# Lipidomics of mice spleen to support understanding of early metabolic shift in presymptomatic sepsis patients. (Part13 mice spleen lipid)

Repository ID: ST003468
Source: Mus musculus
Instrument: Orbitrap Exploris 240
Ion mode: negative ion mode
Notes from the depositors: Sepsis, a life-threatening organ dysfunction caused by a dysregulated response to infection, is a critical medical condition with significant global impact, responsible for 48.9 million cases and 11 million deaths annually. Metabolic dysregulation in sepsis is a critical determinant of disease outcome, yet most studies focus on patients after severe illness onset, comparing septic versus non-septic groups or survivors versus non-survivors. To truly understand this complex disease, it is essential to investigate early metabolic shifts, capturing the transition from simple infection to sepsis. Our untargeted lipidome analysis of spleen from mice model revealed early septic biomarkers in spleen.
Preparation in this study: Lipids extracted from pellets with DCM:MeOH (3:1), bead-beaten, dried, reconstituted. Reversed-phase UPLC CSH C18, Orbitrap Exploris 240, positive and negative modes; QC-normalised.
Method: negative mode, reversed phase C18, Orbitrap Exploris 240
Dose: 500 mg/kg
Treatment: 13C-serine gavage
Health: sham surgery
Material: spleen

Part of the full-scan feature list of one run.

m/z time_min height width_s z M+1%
219.892 7.78 1.2e5 17 - -
852.063 7.81 6.2e5 7 1 63
255.822 7.81 1.9e5 18 - -
789.537 7.82 2.5e5 9 - -
844.032 7.82 1.1e5 7 1 63
808.508 7.83 2.1e5 9 1 39
1008.148 7.83 1.8e5 9 1 101
815.174 7.83 1.3e5 7 1 70
761.581 7.83 1.1e5 7 - -
939.160 7.83 1.1e5 6 1 75
897.186 7.84 1.4e5 8 - -
930.131 7.84 9.9e4 7 - -
932.104 7.85 8.4e5 3 1 71
225.897 7.85 7.0e5 3 - -
215.868 7.85 5.5e5 16 - -
205.988 7.85 4.0e5 3 - -
217.866 7.85 3.6e5 16 - -
229.920 7.85 3.2e5 16 - -
231.932 7.85 3.2e5 3 - -
241.946 7.85 2.9e5 3 - -
902.111 7.85 2.7e5 3 - -
1038.078 7.85 2.5e5 4 1 101
227.894 7.85 2.4e5 3 - -
231.917 7.85 2.3e5 16 - -
922.075 7.85 2.2e5 7 1 69
313.968 7.85 2.1e5 11 - -
307.936 7.85 1.9e5 3 - -
886.172 7.85 1.7e5 3 1 80
271.921 7.85 1.5e5 23 - -
420.841 7.85 1.3e5 3 - -
1030.046 7.85 1.3e5 6 1 52
274.960 7.85 1.3e5 11 - -
323.997 7.85 1.1e5 4 - -
626.252 7.85 1.1e5 11 1 38
931.450 7.85 1.1e5 5 1 27
1028.049 7.85 1.0e5 7 1 83
878.137 7.85 1.0e5 8 1 50
814.539 7.86 2.6e5 9 1 53
893.155 7.87 6.1e5 8 1 82
869.165 7.87 5.8e5 7 1 75
833.189 7.87 5.5e5 7 1 71
879.193 7.87 5.0e5 7 1 75
896.562 7.87 4.9e5 10 1 49
947.181 7.87 4.6e5 11 - -
567.088 7.87 3.4e5 7 1 46
521.082 7.87 2.9e5 7 1 46
803.105 7.87 2.6e5 7 1 80
950.180 7.87 1.9e5 10 - -
1007.148 7.87 1.9e5 11 - -
818.546 7.87 1.8e5 11 - -
863.162 7.87 1.5e5 7 1 79
896.188 7.87 1.4e5 8 - -
308.908 7.87 1.3e5 19 - -
898.189 7.87 1.3e5 8 1 54
929.131 7.87 1.0e5 9 - -
931.134 7.87 1.0e5 8 - -
806.495 7.89 6.3e5 9 1 45
868.465 7.89 3.8e5 9 1 61
958.533 7.89 2.7e5 10 1 47
936.452 7.89 2.1e5 9 1 66
874.482 7.89 1.7e5 9 1 56
796.466 7.89 1.3e5 9 1 52
964.548 7.89 1.2e5 18 1 56
836.475 7.89 1.1e5 7 1 49
502.137 7.90 3.2e5 18 - -
492.109 7.90 2.4e5 16 1 28
257.819 7.90 2.1e5 18 - -
504.135 7.90 2.0e5 18 1 26
1026.520 7.90 1.3e5 12 1 63
764.546 7.91 4.3e5 5 1 47
773.533 7.91 2.4e5 10 1 52
209.834 7.91 1.4e5 19 - -
221.889 7.91 1.2e5 17 - -
205.840 7.92 4.3e5 18 - -
263.889 7.93 1.6e5 18 - -
976.132 7.95 1.9e5 16 - -
352.853 7.95 1.6e5 4 - -
978.130 7.95 1.2e5 3 - -
970.102 7.95 1.0e5 4 - -
1063.125 7.96 1.3e5 15 - -
1084.130 7.96 1.0e5 4 1 88
1132.150 7.97 1.4e5 5 1 75
953.127 7.97 1.2e5 4 1 77
1092.104 8.00 5.8e5 12 - -
1053.098 8.00 2.4e5 12 - -
372.901 8.00 1.8e5 22 - -
1089.183 8.00 1.7e5 11 - -
746.512 8.00 1.3e5 9 - -
1068.065 8.01 5.5e5 12 1 75
995.123 8.01 3.0e5 9 1 73
1028.096 8.01 2.4e5 13 - -
986.211 8.01 1.9e5 7 1 86
1111.105 8.01 1.6e5 3 - -
570.846 8.01 1.5e5 18 - -
1090.105 8.02 5.8e5 12 - -
242.943 8.02 3.8e5 67 - -
1056.096 8.02 2.3e5 12 - -
993.201 8.02 2.3e5 11 - -
1076.104 8.02 1.6e5 10 1 84
998.195 8.02 1.3e5 8 - -
1068.204 8.02 1.1e5 8 - -
836.581 8.03 6.0e5 9 1 62
1101.132 8.03 2.5e5 12 - -
973.221 8.03 2.5e5 9 - -
1091.179 8.03 1.9e5 8 - -
310.931 8.03 1.7e5 20 - -
508.876 8.03 1.7e5 11 - -
1108.110 8.03 1.4e5 8 - -
729.177 8.03 1.3e5 12 - -
294.885 8.03 1.2e5 20 - -
976.232 8.04 2.8e5 8 - -
1063.227 8.04 2.3e5 11 - -
248.900 8.04 1.5e5 16 - -
1048.111 8.04 1.3e5 8 - -
378.918 8.04 1.3e5 33 - -
224.027 8.05 6.4e5 7 - -
225.025 8.05 5.7e5 7 - -
1093.104 8.05 4.5e5 13 - -
288.936 8.05 3.1e5 78 1 19
1064.227 8.05 3.1e5 9 - -
995.198 8.05 2.8e5 11 1 76
440.888 8.05 2.8e5 12 - -
1057.098 8.05 2.7e5 14 1 75
997.122 8.05 2.7e5 9 1 77
201.071 8.05 2.3e5 6 - -
1072.063 8.05 2.0e5 12 - -
434.871 8.05 1.7e5 22 - -
985.212 8.05 1.7e5 9 - -
1038.205 8.05 1.2e5 9 - -
1119.137 8.05 1.1e5 10 1 99
931.225 8.05 1.1e5 8 - -
507.121 8.06 4.6e5 7 1 40
579.070 8.06 4.5e5 7 1 53
741.159 8.06 3.8e5 7 - -
1066.067 8.06 3.5e5 11 1 76
1071.179 8.06 3.5e5 11 1 83
1054.095 8.06 2.6e5 11 - -
1029.097 8.06 2.3e5 14 - -
1005.153 8.06 2.2e5 8 1 79
1103.132 8.06 2.1e5 12 - -
1012.230 8.06 1.5e5 7 - -
1039.202 8.06 1.3e5 10 - -
834.520 8.06 1.2e5 10 - -
203.087 8.07 6.0e5 16 - -
1091.105 8.07 5.1e5 12 - -
958.229 8.07 5.1e5 8 1 37
203.074 8.07 2.2e5 10 - -
502.859 8.07 1.8e5 18 - -
955.128 8.07 1.6e5 12 - -
1008.150 8.07 1.5e5 7 - -
1109.109 8.07 1.5e5 10 1 86
320.886 8.07 1.3e5 9 - -
974.216 8.07 1.2e5 10 - -
878.505 8.07 1.1e5 5 - -
989.209 8.07 1.0e5 5 - -
1037.088 8.08 4.2e5 14 - -
669.119 8.08 3.2e5 8 1 58
1084.131 8.08 1.8e5 9 - -
1090.181 8.08 1.5e5 12 - -
1118.138 8.08 1.4e5 12 - -
317.072 8.08 1.2e5 5 - -
1055.092 8.09 3.4e5 12 - -
1065.214 8.09 3.2e5 10 1 72
894.480 8.09 3.1e5 11 1 64
1094.100 8.09 2.7e5 11 1 71
1102.131 8.09 2.6e5 10 - -
1039.128 8.09 2.6e5 11 - -
742.160 8.09 2.1e5 8 - -
867.186 8.09 1.8e5 9 - -
1034.159 8.09 1.8e5 6 1 79
1079.110 8.09 1.5e5 12 - -
977.131 8.09 1.4e5 14 - -
1064.128 8.09 1.3e5 14 1 101
832.510 8.10 4.9e5 12 1 56
1100.132 8.10 3.1e5 12 - -
900.498 8.10 1.8e5 10 - -
963.472 8.10 1.4e5 7 - -
227.493 8.10 1.2e5 9 - -
887.565 8.12 6.8e5 8 1 53
822.480 8.12 1.1e5 10 - -
1049.161 8.12 1.1e5 5 - -
927.562 8.13 2.7e5 10 1 69
866.594 8.13 2.5e5 10 - -
966.102 8.13 2.3e5 16 1 84
1038.130 8.13 2.2e5 14 - -
654.088 8.13 1.5e5 5 - -
849.564 8.13 1.2e5 8 - -
962.468 8.14 1.8e5 10 - -
787.575 8.14 1.8e5 10 - -
933.578 8.14 1.7e5 9 - -
811.127 8.14 1.4e5 7 - -
593.123 8.15 1.8e5 18 1 54
920.203 8.15 1.1e5 8 - -
899.183 8.16 7.9e5 9 1 46
865.592 8.16 6.3e5 8 - -
859.185 8.16 3.2e5 8 - -
861.184 8.16 2.9e5 9 1 59
995.548 8.16 2.4e5 6 - -
653.088 8.16 2.1e5 8 - -
938.103 8.16 1.4e5 6 - -
877.159 8.16 1.1e5 8 - -
850.481 8.16 9.8e4 9 - -
744.051 8.17 1.9e5 5 - -
931.111 8.17 1.7e5 8 - -
736.549 8.17 1.7e5 7 - -
984.088 8.17 1.4e5 5 - -
893.173 8.18 3.4e5 7 - -
860.185 8.18 2.9e5 9 - -
671.100 8.18 1.8e5 6 1 64
864.602 8.18 1.8e5 6 - -
920.082 8.18 1.7e5 7 1 87
970.087 8.18 1.7e5 9 - -
918.205 8.18 1.5e5 7 - -
788.578 8.18 1.4e5 8 - -
655.087 8.18 1.3e5 9 - -
796.598 8.19 4.3e5 9 - -
959.057 8.19 2.8e5 6 - -
969.090 8.19 1.5e5 14 - -
854.591 8.20 7.5e5 9 1 47
960.052 8.20 3.2e5 8 1 81
782.494 8.20 3.1e5 8 - -
958.056 8.20 2.5e5 8 - -
983.088 8.20 1.9e5 8 - -
982.088 8.20 1.6e5 8 - -
570.086 8.20 1.6e5 7 - -
958.533 8.20 1.1e5 12 - -
862.596 8.21 6.4e5 9 1 56
892.171 8.21 3.7e5 10 - -
930.111 8.21 1.9e5 6 - -
897.566 8.21 1.1e5 7 - -
919.206 8.21 1.1e5 7 - -
830.582 8.22 3.5e5 12 1 33
880.194 8.22 2.7e5 7 1 89
993.171 8.22 9.9e4 6 - -
810.565 8.23 8.3e5 9 1 45
876.158 8.23 2.5e5 9 - -
844.473 8.23 1.8e5 12 - -
521.082 8.24 7.2e5 7 1 50
790.539 8.24 3.6e5 12 1 57
783.498 8.24 1.2e5 8 - -
856.597 8.24 1.2e5 8 - -
879.194 8.26 3.5e5 7 - -
759.188 8.26 1.0e5 7 1 47
860.493 8.27 1.1e5 8 - -
877.120 8.27 9.9e4 7 1 55
876.469 8.28 5.6e5 10 1 50
892.085 8.28 4.1e5 10 1 71
884.053 8.28 1.3e5 11 1 78
445.084 8.28 1.2e5 9 - -
882.055 8.28 1.1e5 10 1 77
902.113 8.29 3.9e5 9 1 54
882.487 8.29 2.7e5 9 1 60
820.187 8.29 2.4e5 7 1 70
595.100 8.29 1.9e5 7 1 59
1006.427 8.29 1.7e5 8 1 47
757.190 8.29 1.4e5 7 - -
831.485 8.29 1.3e5 9 - -
758.191 8.29 1.2e5 7 - -
830.474 8.29 1.2e5 7 - -
491.359 8.29 1.1e5 14 - -
845.477 8.29 9.8e4 9 - -
944.457 8.30 3.5e5 9 1 45
793.169 8.30 2.5e5 7 - -
794.170 8.30 2.1e5 8 - -
1012.445 8.30 1.6e5 9 1 53
1085.129 8.30 1.5e5 17 1 96
908.487 8.30 1.1e5 6 1 50
1005.426 8.30 9.7e4 9 - -
636.278 8.31 3.0e5 7 1 26
795.166 8.31 2.6e5 9 1 62
804.470 8.31 1.7e5 9 1 58
607.328 8.31 1.2e5 110 1 54
866.457 8.31 1.1e5 10 1 53
1074.417 8.31 1.0e5 9 - -
895.083 8.33 2.0e5 12 1 63
937.181 8.33 2.0e5 7 1 89
893.156 8.35 4.7e5 13 1 84
931.137 8.35 1.4e5 12 - -
257.819 8.37 2.4e5 50 - -
1007.149 8.37 1.4e5 11 1 76
313.968 8.37 1.3e5 56 - -
929.132 8.37 1.2e5 9 - -
616.224 8.37 1.1e5 49 1 41
930.132 8.38 1.1e5 9 - -
207.837 8.40 5.2e5 54 - -
992.072 8.40 1.5e5 8 1 81
982.042 8.40 9.8e4 7 1 63
871.569 8.41 1.2e5 8 1 51
255.822 8.42 2.3e5 50 - -
209.834 8.43 1.8e5 51 - -
817.157 8.43 1.7e5 10 1 77
776.521 8.43 1.5e5 9 1 49
299.866 8.43 1.1e5 41 - -
790.537 8.45 3.9e5 9 1 50
836.541 8.47 2.4e5 10 1 54
808.510 8.47 1.2e5 10 1 65
834.526 8.47 1.0e5 10 1 61
840.574 8.48 2.1e5 10 1 57
902.484 8.50 1.2e5 13 1 49
762.565 8.51 2.4e5 25 1 49
953.122 8.51 1.5e5 9 1 90
1116.010 8.51 1.3e5 9 1 102
1097.086 8.52 1.6e5 8 1 100
1105.982 8.52 1.6e5 17 1 82
1107.980 8.53 1.9e5 17 1 72
840.515 8.53 1.9e5 13 1 61
221.889 8.60 1.4e5 46 - -
219.892 8.62 1.4e5 48 - -
722.513 8.64 1.1e5 9 1 41
297.869 8.64 1.1e5 36 - -
880.567 8.65 1.9e5 10 1 56
205.840 8.67 5.1e5 51 - -
942.538 8.67 1.1e5 11 1 60
748.528 8.70 7.6e5 10 1 48
352.853 8.70 3.5e5 3 - -
1027.071 8.70 1.6e5 9 1 90
303.939 8.70 1.5e5 35 - -
947.181 8.71 2.0e5 12 - -
1026.071 8.71 1.4e5 9 - -
743.139 8.73 2.5e5 13 1 65
1007.145 8.73 1.1e5 10 1 94
948.182 8.74 1.7e5 11 1 93
869.165 8.76 1.1e5 10 1 76
709.551 8.78 2.2e5 9 1 42
871.163 8.79 1.1e5 10 - -
816.576 8.81 1.6e5 11 1 49
779.563 8.82 9.8e4 11 1 29
913.581 8.83 2.8e5 10 1 58
219.845 8.84 8.1e5 54 - -
764.523 8.84 2.9e5 15 1 49
906.584 8.86 3.4e5 11 1 52
968.554 8.86 1.9e5 10 1 52
1036.541 8.86 1.1e5 10 1 53
261.892 8.87 2.7e5 51 - -
740.523 8.89 4.2e5 11 1 49
217.866 8.89 2.9e5 54 - -
229.920 8.89 2.5e5 55 - -
231.918 8.89 1.9e5 54 - -
263.889 8.89 1.6e5 49 - -
798.544 8.89 1.5e5 9 - -
223.839 8.90 1.2e5 51 - -
774.544 8.91 4.1e5 11 1 54
308.908 8.92 1.4e5 54 - -
799.547 8.92 1.1e5 7 1 32
894.156 8.93 2.1e5 8 1 74
221.842 8.94 6.0e5 53 - -
780.471 8.94 2.7e5 10 - -
926.476 8.94 1.3e5 10 1 69
858.486 8.95 3.8e5 10 - -
492.109 8.95 2.6e5 19 - -
893.154 8.95 2.2e5 9 - -
421.226 8.95 2.0e5 12 1 25
1013.088 8.95 1.7e5 8 - -
806.474 8.95 1.7e5 9 - -
1050.416 8.95 1.4e5 9 1 55
1149.124 8.95 1.1e5 9 1 68
910.433 8.95 1.0e5 10 - -
920.457 8.97 5.0e5 10 1 50
494.106 8.97 2.6e5 16 - -
229.874 8.97 2.3e5 129 - -
512.166 8.97 2.1e5 38 1 35
491.359 8.97 1.8e5 21 1 51
1131.133 8.97 1.4e5 7 1 83
981.426 8.97 1.2e5 9 - -
821.484 8.97 1.1e5 9 1 37
848.458 8.97 1.0e5 10 1 41
505.137 8.97 9.9e4 13 - -
502.137 8.98 4.0e5 18 - -
1446.033 8.98 2.0e5 7 1 124
982.427 8.98 1.8e5 9 - -
884.495 8.98 1.7e5 17 1 46
952.234 8.98 1.6e5 22 - -
807.486 8.98 1.5e5 10 - -
867.435 8.98 1.5e5 7 - -
836.494 8.98 1.5e5 9 1 71
995.077 8.98 1.4e5 10 - -
231.871 8.98 1.0e5 72 - -
1015.087 8.99 1.9e5 8 1 58
1014.088 8.99 1.6e5 9 - -
997.083 8.99 1.6e5 12 - -
868.442 8.99 1.4e5 10 1 65
781.475 8.99 1.3e5 9 1 73
496.103 8.99 1.1e5 15 - -
936.432 8.99 9.8e4 9 1 79
820.479 9.00 2.1e5 10 - -
859.489 9.00 1.9e5 9 - -
988.444 9.00 1.9e5 9 - -
842.457 9.00 1.3e5 9 1 62
922.578 9.00 1.1e5 10 1 50
504.135 9.01 2.3e5 19 - -
864.612 9.01 1.5e5 10 1 66
983.431 9.01 1.0e5 8 - -
996.085 9.02 1.6e5 13 - -
843.584 9.03 1.4e5 11 1 47
503.140 9.03 1.0e5 16 - -
788.581 9.04 7.5e5 12 1 50
1006.124 9.04 4.0e5 6 1 78
494.245 9.04 1.6e5 45 1 31
946.577 9.04 1.1e5 9 1 74
1021.200 9.05 5.3e5 8 1 77
